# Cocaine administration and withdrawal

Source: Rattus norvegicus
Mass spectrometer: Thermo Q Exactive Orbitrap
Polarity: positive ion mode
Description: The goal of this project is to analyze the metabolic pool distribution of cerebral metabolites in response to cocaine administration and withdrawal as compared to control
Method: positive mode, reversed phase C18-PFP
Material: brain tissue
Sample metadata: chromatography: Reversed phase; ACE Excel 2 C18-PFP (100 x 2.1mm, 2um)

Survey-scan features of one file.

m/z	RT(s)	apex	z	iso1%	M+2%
769.9	171	1.1e5	-	-	-
399.3	171	1.1e5	1	28	-
476.0	171	7.2e4	1	51	-
682.9	171	6.1e4	-	-	-
751.4	171	5.5e4	-	-	-
806.3	171	4.7e4	-	-	-
485.0	171	4.5e4	-	-	-
486.8	171	3.4e4	-	-	-
777.3	171	3.2e4	-	-	-
812.5	171	3.0e4	-	-	-
767.6	171	2.9e4	-	-	-
846.1	171	1.4e5	-	-	-
853.2	171	8.8e4	-	-	-
797.0	171	6.3e4	-	-	-
447.2	171	4.9e4	-	-	-
462.0	171	3.9e4	1	46	-
105.1	171	3.4e4	-	-	-
772.1	171	3.4e4	-	-	-
437.4	171	3.3e4	-	-	-
478.8	171	3.2e4	-	-	-
445.2	172	1.3e5	1	36	-
573.6	172	1.2e5	-	-	-
638.0	172	7.8e4	-	-	-
532.5	172	5.5e4	-	-	-
829.3	172	4.7e4	1	70	-
475.2	172	3.8e4	-	-	-
917.1	172	3.0e4	-	-	-
717.5	172	1.1e5	-	-	-
651.1	172	7.2e4	-	-	-
891.2	172	7.0e4	-	-	-
890.4	172	5.9e4	-	-	-
834.9	172	4.7e4	-	-	-
936.8	172	4.4e4	-	-	-
835.8	172	4.1e4	-	-	-
868.0	172	4.1e4	1	81	-
281.2	172	3.8e4	-	-	-
934.7	172	2.9e4	-	-	-
595.0	173	1.2e5	-	-	-
658.5	173	1.0e5	-	-	-
760.2	173	8.9e4	-	-	-
571.3	173	5.3e4	-	-	-
846.9	173	4.6e4	-	-	-
314.3	173	4.5e4	-	-	-
538.2	173	3.6e4	-	-	-
630.4	173	3.6e4	-	-	-
627.7	173	3.0e4	-	-	-
822.2	173	1.3e5	-	-	-
760.6	173	8.9e4	-	-	-
456.8	173	7.3e4	-	-	-
546.8	173	6.4e4	-	-	-
606.0	173	6.2e4	-	-	-
623.7	173	6.0e4	-	-	-
608.8	173	5.3e4	-	-	-
646.3	173	4.9e4	-	-	-
678.2	173	4.5e4	-	-	-
702.9	173	4.0e4	-	-	-
628.7	173	3.8e4	-	-	-
778.3	173	3.7e4	-	-	-
639.8	173	3.5e4	-	-	-
548.5	173	3.5e4	-	-	-
738.8	173	3.1e4	-	-	-
692.1	173	3.1e4	-	-	-
278.2	173	3.0e4	-	-	-
657.9	173	1.1e5	-	-	-
634.2	173	1.0e5	-	-	-
519.0	173	8.8e4	1	25	-
807.3	173	7.9e4	-	-	-
888.7	173	7.0e4	-	-	-
777.7	173	6.1e4	-	-	-
645.5	173	5.2e4	-	-	-
405.4	173	4.6e4	-	-	-
618.2	173	4.3e4	-	-	-
537.6	173	4.0e4	-	-	-
653.2	173	4.0e4	-	-	-
863.5	173	4.0e4	-	-	-
797.8	173	3.9e4	-	-	-
643.0	173	3.6e4	-	-	-
791.8	173	3.3e4	-	-	-
844.0	173	3.1e4	-	-	-
648.5	173	3.1e4	-	-	-
667.0	174	1.4e5	1	17	-
529.3	174	1.3e5	-	-	-
665.7	174	1.2e5	-	-	-
788.8	174	9.7e4	-	-	-
831.8	174	7.2e4	1	38	-
836.7	174	5.4e4	-	-	-
598.3	174	4.2e4	-	-	-
630.7	174	4.0e4	-	-	-
826.6	174	3.4e4	-	-	-
802.7	174	3.0e4	-	-	-
661.5	174	3.0e4	-	-	-
468.5	174	1.2e5	-	-	-
674.5	174	1.1e5	-	-	-
500.6	174	8.3e4	1	34	-
529.0	174	7.5e4	-	-	-
983.5	174	5.6e4	-	-	-
794.8	174	5.1e4	-	-	-
600.3	174	4.8e4	1	62	-
976.9	174	4.3e4	-	-	-
808.0	174	3.7e4	-	-	-
808.9	174	3.5e4	-	-	-
232.3	174	2.9e4	-	-	-
694.2	175	6.3e4	-	-	-
617.2	175	6.3e4	-	-	-
687.7	175	5.3e4	-	-	-
945.8	175	5.0e4	-	-	-
935.3	175	5.0e4	-	-	-
603.2	175	4.9e4	-	-	-
373.2	175	4.6e4	-	-	-
677.0	175	4.3e4	-	-	-
518.0	175	3.8e4	-	-	-
541.7	175	3.3e4	-	-	-
828.3	175	3.3e4	-	-	-
908.6	175	3.0e4	-	-	-
223.4	175	3.0e4	-	-	-
556.1	175	2.9e4	-	-	-
775.8	175	1.2e5	1	33	-
488.0	175	1.1e5	-	-	-
894.4	175	8.7e4	-	-	-
858.9	175	7.9e4	-	-	-
774.9	175	7.6e4	-	-	-
852.5	175	6.8e4	-	-	-
809.8	175	6.7e4	-	-	-
885.4	175	6.6e4	-	-	-
999.6	175	6.6e4	-	-	-
911.4	175	4.9e4	-	-	-
953.2	175	4.7e4	-	-	-
865.0	175	4.6e4	-	-	-
277.2	175	4.3e4	-	-	-
648.0	175	4.2e4	-	-	-
929.8	175	4.0e4	-	-	-
490.8	175	1.4e5	-	-	-
792.8	175	1.2e5	-	-	-
876.2	175	8.5e4	-	-	-
892.2	175	7.6e4	-	-	-
300.2	175	7.4e4	-	-	-
387.7	175	5.7e4	-	-	-
696.6	175	5.1e4	-	-	-
888.2	175	4.9e4	-	-	-
389.9	175	4.2e4	-	-	-
525.7	175	3.9e4	-	-	-
980.7	175	3.7e4	-	-	-
841.9	175	3.6e4	-	-	-
904.1	175	3.2e4	-	-	-
219.2	175	3.0e4	-	-	-
461.8	175	2.9e4	-	-	-
937.2	175	2.9e4	-	-	-
870.0	175	2.9e4	-	-	-
438.9	176	1.4e5	-	-	-
440.8	176	1.3e5	-	-	-
441.9	176	1.3e5	-	-	-
820.7	176	9.1e4	1	74	-
938.4	176	8.2e4	1	71	-
884.5	176	7.0e4	-	-	-
824.0	176	6.8e4	1	44	-
918.9	176	5.8e4	1	44	-
275.4	176	5.4e4	-	-	-
992.9	176	5.2e4	-	-	-
914.2	176	4.5e4	-	-	-
413.9	176	4.2e4	-	-	-
968.1	176	4.1e4	1	83	-
971.0	176	4.1e4	-	-	-
977.8	176	4.0e4	-	-	-
812.5	176	3.9e4	-	-	-
944.6	176	3.1e4	-	-	-
289.3	176	2.9e4	-	-	-
567.3	176	1.4e5	-	-	-
755.9	176	9.9e4	-	-	-
656.4	176	7.5e4	-	-	-
807.0	176	5.6e4	-	-	-
832.4	176	5.4e4	-	-	-
842.6	176	5.2e4	-	-	-
827.7	176	5.0e4	-	-	-
925.3	176	4.8e4	-	-	-
694.6	176	4.7e4	-	-	-
847.4	176	4.2e4	-	-	-
783.7	176	4.2e4	1	75	-
963.0	176	4.1e4	-	-	-
700.2	176	4.1e4	-	-	-
954.0	176	3.8e4	-	-	-
872.5	176	3.7e4	-	-	-
691.4	176	3.6e4	-	-	-
756.6	176	3.5e4	-	-	-
997.8	176	3.3e4	1	95	-
773.5	176	3.2e4	-	-	-
933.9	177	1.0e5	-	-	-
727.1	177	9.9e4	-	-	-
875.5	177	7.4e4	-	-	-
679.9	177	6.3e4	-	-	-
879.2	177	6.3e4	1	78	-
142.2	177	5.4e4	-	-	-
307.3	177	5.4e4	-	-	-
561.7	177	5.1e4	-	-	-
749.2	177	5.0e4	1	71	-
695.3	177	4.8e4	-	-	-
890.7	177	4.6e4	-	-	-
415.3	177	4.4e4	-	-	-
454.2	177	3.9e4	-	-	-
213.0	177	3.3e4	-	-	-
772.5	177	3.3e4	-	-	-
